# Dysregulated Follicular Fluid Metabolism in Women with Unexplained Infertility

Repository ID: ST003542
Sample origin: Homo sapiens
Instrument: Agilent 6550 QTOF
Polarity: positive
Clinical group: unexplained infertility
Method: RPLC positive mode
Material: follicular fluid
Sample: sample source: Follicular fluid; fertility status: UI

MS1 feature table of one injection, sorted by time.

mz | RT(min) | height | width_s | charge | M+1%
274.196 | 5.81 | 8.3e3 | 34 | - | -
621.343 | 5.81 | 5.9e3 | 16 | - | -
790.369 | 5.81 | 5.5e3 | 20 | 1 | 46
413.171 | 5.81 | 5.0e3 | 34 | - | -
171.146 | 5.81 | 4.3e3 | 12 | - | -
377.174 | 5.81 | 4.2e3 | 15 | - | -
444.233 | 5.81 | 4.2e3 | 34 | - | -
158.070 | 5.81 | 4.1e3 | 16 | - | -
147.077 | 5.81 | 4.0e3 | 199 | - | -
472.267 | 5.81 | 3.9e3 | 19 | - | -
157.066 | 5.81 | 3.4e3 | 62 | - | -
216.134 | 5.81 | 3.1e3 | 22 | - | -
213.064 | 5.81 | 2.6e3 | 20 | - | -
461.097 | 5.81 | 2.5e3 | 15 | - | -
471.126 | 5.81 | 2.3e3 | 12 | - | -
168.075 | 5.81 | 2.3e3 | 22 | - | -
187.062 | 5.81 | 2.3e3 | 101 | - | -
355.227 | 5.85 | 1.6e4 | 15 | - | -
209.114 | 5.85 | 1.1e4 | 39 | - | -
184.166 | 5.85 | 1.0e4 | 19 | - | -
193.134 | 5.85 | 1.0e4 | 18 | - | -
237.108 | 5.85 | 7.2e3 | 34 | - | -
255.113 | 5.85 | 6.7e3 | 27 | - | -
297.198 | 5.85 | 6.0e3 | 37 | - | -
147.062 | 5.85 | 5.8e3 | 40 | - | -
284.088 | 5.85 | 5.7e3 | 25 | - | -
464.185 | 5.85 | 5.3e3 | 25 | - | -
253.139 | 5.85 | 5.0e3 | 52 | - | -
153.125 | 5.85 | 5.0e3 | 119 | - | -
193.154 | 5.85 | 4.8e3 | 101 | - | -
202.104 | 5.85 | 4.7e3 | 15 | - | -
304.196 | 5.85 | 3.9e3 | 12 | - | -
755.268 | 5.85 | 3.1e3 | 16 | - | -
444.276 | 5.85 | 3.0e3 | 12 | - | -
268.093 | 5.85 | 2.8e3 | 13 | - | -
201.123 | 5.85 | 2.5e3 | 73 | - | -
145.047 | 5.85 | 2.4e3 | 25 | - | -
244.223 | 5.89 | 1.6e4 | 25 | - | -
501.346 | 5.89 | 1.6e4 | 22 | 1 | 29
253.093 | 5.89 | 1.4e4 | 31 | - | -
375.194 | 5.89 | 1.2e4 | 15 | - | -
211.082 | 5.89 | 1.0e4 | 34 | - | -
458.229 | 5.89 | 8.8e3 | 37 | 1 | 29
370.239 | 5.89 | 8.7e3 | 18 | - | -
339.231 | 5.89 | 6.7e3 | 18 | - | -
260.164 | 5.89 | 6.4e3 | 16 | - | -
214.047 | 5.89 | 5.1e3 | 31 | - | -
263.087 | 5.89 | 4.2e3 | 34 | - | -
196.096 | 5.89 | 3.8e3 | 47 | - | -
139.050 | 5.89 | 3.1e3 | 12 | - | -
170.057 | 5.89 | 2.9e3 | 28 | - | -
270.071 | 5.89 | 2.6e3 | 19 | - | -
194.080 | 5.89 | 2.5e3 | 15 | - | -
224.088 | 5.89 | 2.3e3 | 25 | - | -
386.235 | 5.97 | 1.4e4 | 18 | - | -
336.212 | 5.97 | 1.3e4 | 24 | - | -
320.217 | 5.97 | 1.2e4 | 16 | - | -
186.182 | 5.97 | 9.4e3 | 33 | - | -
391.189 | 5.97 | 9.2e3 | 21 | - | -
283.146 | 5.97 | 8.4e3 | 18 | - | -
196.166 | 5.97 | 6.7e3 | 21 | - | -
246.072 | 5.97 | 6.0e3 | 37 | - | -
378.161 | 5.97 | 5.4e3 | 31 | - | -
207.096 | 5.97 | 5.3e3 | 18 | - | -
165.124 | 5.97 | 4.7e3 | 107 | - | -
221.150 | 5.97 | 4.0e3 | 97 | - | -
212.090 | 5.97 | 4.0e3 | 28 | - | -
407.219 | 6.01 | 1.4e4 | 19 | - | -
142.120 | 6.01 | 1.3e4 | 19 | - | -
369.242 | 6.01 | 1.2e4 | 16 | - | -
518.309 | 6.01 | 7.8e3 | 13 | - | -
323.142 | 6.01 | 4.9e3 | 19 | - | -
124.112 | 6.01 | 4.3e3 | 13 | - | -
402.224 | 6.01 | 4.1e3 | 22 | - | -
536.205 | 6.01 | 3.9e3 | 49 | - | -
357.166 | 6.01 | 3.4e3 | 21 | - | -
270.167 | 6.01 | 2.4e3 | 22 | - | -
400.251 | 6.05 | 1.4e4 | 15 | 1 | 23
324.138 | 6.05 | 8.5e3 | 22 | - | -
319.182 | 6.05 | 7.6e3 | 24 | - | -
302.156 | 6.05 | 6.6e3 | 25 | - | -
202.213 | 6.05 | 5.3e3 | 34 | - | -
330.187 | 6.05 | 4.1e3 | 40 | - | -
401.153 | 6.05 | 4.0e3 | 39 | - | -
296.188 | 6.05 | 3.4e3 | 24 | - | -
394.179 | 6.05 | 3.0e3 | 20 | - | -
105.032 | 6.11 | 1.2e4 | 30 | - | -
346.217 | 6.11 | 1.0e4 | 18 | - | -
228.174 | 6.11 | 8.1e3 | 15 | - | -
264.185 | 6.11 | 5.9e3 | 13 | - | -
191.082 | 6.11 | 5.7e3 | 34 | - | -
516.295 | 6.11 | 5.5e3 | 19 | - | -
489.308 | 6.11 | 5.4e3 | 18 | - | -
517.302 | 6.11 | 5.0e3 | 15 | - | -
328.207 | 6.11 | 4.8e3 | 30 | - | -
242.112 | 6.11 | 3.7e3 | 19 | - | -
219.133 | 6.11 | 3.7e3 | 101 | - | -
233.149 | 6.11 | 3.5e3 | 49 | - | -
409.213 | 6.11 | 3.3e3 | 19 | - | -
326.193 | 6.11 | 3.2e3 | 19 | - | -
